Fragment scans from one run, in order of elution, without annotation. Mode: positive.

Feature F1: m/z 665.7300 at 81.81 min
strong (>30%): 665.7353
medium (5-30%): 352.3930 353.3963 646.7214 647.7252
weak (<5%): 338.3785 356.3881 357.3922

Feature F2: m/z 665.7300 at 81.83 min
strong (>30%): 609.5482 646.9628 647.9046
medium (5-30%): 553.5207 608.6139 630.6981 648.8284

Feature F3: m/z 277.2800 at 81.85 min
strong (>30%): 146.1782
medium (5-30%): 132.1251 221.2249 259.2599
weak (<5%): 123.1484 132.8232 147.1679 151.1888 203.2095 231.2145 233.2206 235.2506 241.2989 260.2780

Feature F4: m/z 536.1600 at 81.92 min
strong (>30%): 149.0444 281.0504 299.0610 415.0354
medium (5-30%): 167.0550 221.0835 223.0629 239.0939 341.0168 344.9753 359.0276 417.8559 476.8685
weak (<5%): 326.9648

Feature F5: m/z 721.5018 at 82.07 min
strong (>30%): 595.5123 661.6843 703.5731 704.5890
medium (5-30%): 184.1718 575.5412 589.2842 597.6589 619.4369 636.4695 647.3905 663.6803 685.6659 702.2762

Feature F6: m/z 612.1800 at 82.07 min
strong (>30%): 355.0691 356.0697 357.0667
medium (5-30%): 149.0446 221.0836 223.0797 239.0938 281.0506 285.0092 287.0062 299.0609 301.0585 402.9817 417.0335

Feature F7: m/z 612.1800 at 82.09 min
strong (>30%): 355.0806 356.0322 357.0732
medium (5-30%): 221.0365 373.1483 579.2947 594.5940 595.3829
weak (<5%): 283.1672 357.8627 371.1570 372.2148 527.3036 593.7037

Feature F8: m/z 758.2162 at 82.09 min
strong (>30%): 184.0730 299.0612 359.0280
medium (5-30%): 149.0445 167.0553 221.0838 225.0425 239.0944 281.0507 285.0085 341.0172 344.9751 355.0692 415.0359

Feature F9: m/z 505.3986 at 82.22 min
strong (>30%): 487.5168
medium (5-30%): 281.1273 283.1391 417.3030 421.4403 428.2025 431.3262 445.4124 447.4703 460.7715 469.5738 488.3997 489.1217 496.9330

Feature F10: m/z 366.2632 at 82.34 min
strong (>30%): 348.3191
medium (5-30%): 239.2145 279.2118 281.2263 306.1160 307.2240 308.2396 310.3717 321.2700 324.3166 330.3925
weak (<5%): 195.2387 303.3428 309.2108

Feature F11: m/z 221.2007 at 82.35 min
strong (>30%): 221.2007
weak (<5%): 160.9264 165.0543 193.1216

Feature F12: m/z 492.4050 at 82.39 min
strong (>30%): 434.3546 447.3250 474.4141 475.4119
medium (5-30%): 343.3169 374.3183 392.0992 393.4089 404.4100 432.3351 433.2357 450.4052 456.4099 476.3647

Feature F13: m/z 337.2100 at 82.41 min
strong (>30%): 319.2947
medium (5-30%): 165.1077 169.1687 191.2080 249.2136 261.1590 275.2867 277.2378 279.1975 291.2677 295.2783 301.2251 320.2325
weak (<5%): 177.2094

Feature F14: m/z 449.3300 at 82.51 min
strong (>30%): 141.0616 142.1098 289.2104 290.2570 291.1571 431.3904
medium (5-30%): 143.1770 308.1733 309.2520 389.3690 390.2936 391.3040 432.3969 433.2130

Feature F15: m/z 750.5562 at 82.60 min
strong (>30%): 364.3143 387.2497 390.4174 732.8274
medium (5-30%): 506.6708 609.7771 626.7576 649.8790 663.6415 665.5254 690.6292 707.6810 732.0498 733.8817

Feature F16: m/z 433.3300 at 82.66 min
strong (>30%): 289.2054 320.9991 322.9134
medium (5-30%): 127.1157 141.1098 208.9233 211.0282 275.2268 307.1653 319.0188 321.9002 324.0923 415.3748 416.3232

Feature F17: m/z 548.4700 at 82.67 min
strong (>30%): 95.0873 105.9043 106.8835 109.1007 123.0847 123.1171 420.9364 473.7373 475.5171 497.4861

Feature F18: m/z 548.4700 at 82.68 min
strong (>30%): 475.4828 530.5840 531.5077
medium (5-30%): 306.3159 418.4578 461.5231 463.4274 471.3251 486.5558 488.5882 489.5492 490.4590 532.3358 540.0498

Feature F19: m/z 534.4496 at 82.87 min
strong (>30%): 474.3872 475.4790 516.4700 517.5079
medium (5-30%): 311.2570 403.2117 447.0888 449.3495 457.4651 476.3427 493.2458 498.3263 499.4064 525.2155

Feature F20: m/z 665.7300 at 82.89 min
strong (>30%): 665.7352
medium (5-30%): 352.3929 353.3964 646.7205 647.7254
weak (<5%): 356.3887 357.3907

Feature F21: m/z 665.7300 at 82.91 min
strong (>30%): 609.5162 646.8786 647.8437
medium (5-30%): 553.5082 608.5439 630.7325 648.8068
weak (<5%): 610.4308

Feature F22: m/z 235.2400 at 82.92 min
strong (>30%): 118.1225
medium (5-30%): 179.1063
weak (<5%): 95.0857 109.1012 121.1008 147.1172 175.1481 177.0899 189.1633 193.1217 193.1593 217.1206 217.1587 217.1947

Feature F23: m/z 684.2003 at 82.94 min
strong (>30%): 221.0836 341.0171 355.0689 359.0277 429.0876 552.6062
medium (5-30%): 132.1380 149.0444 225.0422 239.0942 281.0502 285.0087 299.0612 400.9840

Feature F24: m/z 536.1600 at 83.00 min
strong (>30%): 149.0446 281.0508 299.0613 415.0359
medium (5-30%): 167.0552 221.0838 223.0631 239.0943 341.0173 344.9757 359.0279 417.8563 476.8694 503.1056

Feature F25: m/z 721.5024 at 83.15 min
strong (>30%): 595.4689 661.6027 703.7035 704.7847
medium (5-30%): 520.5618 533.4476 549.4675 636.2791 645.5754 660.6058 662.5240 663.6339 685.5259 702.9879

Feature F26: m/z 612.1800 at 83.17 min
strong (>30%): 355.0692 356.0698 357.0669
medium (5-30%): 149.0446 221.0837 223.0800 239.0944 281.0508 285.0095 287.0069 299.0613 301.0582 402.9816 417.0335

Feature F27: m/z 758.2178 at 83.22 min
strong (>30%): 184.0728 299.0609 359.0274
medium (5-30%): 149.0443 167.0549 221.0834 225.0421 239.0937 281.0504 341.0168 344.9758 355.0689 415.0350 429.0872

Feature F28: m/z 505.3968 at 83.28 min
strong (>30%): 487.4362
medium (5-30%): 281.0720 282.1127 283.0912 373.3541 417.2152 420.3269 429.3980 445.5082 447.3020 448.4188 469.5414 488.4459 496.9952

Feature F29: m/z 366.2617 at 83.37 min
strong (>30%): 306.1810 348.2961 349.3044
medium (5-30%): 252.0367 264.2230 278.2017 279.1517 282.3313 308.2151 320.3256 324.2004 330.3028 331.0842 334.3808

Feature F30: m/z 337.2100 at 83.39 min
strong (>30%): 95.0857 109.1012 121.1007 123.0799 123.1162 149.8831 151.1479 151.9486 179.0281 229.8390 238.2330 249.1497 319.2610 333.0222

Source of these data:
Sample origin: Homo sapiens
MS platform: LTQ Orbitrap Velos
Preparation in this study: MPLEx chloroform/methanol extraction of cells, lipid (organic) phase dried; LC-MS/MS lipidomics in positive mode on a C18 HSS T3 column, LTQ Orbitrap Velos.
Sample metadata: treatment: icMERS-CoV infection; material: primary lung fibroblasts; time: 12 h; method: lipidomics LC-MS/MS, HSST3 column, positive mode
Study: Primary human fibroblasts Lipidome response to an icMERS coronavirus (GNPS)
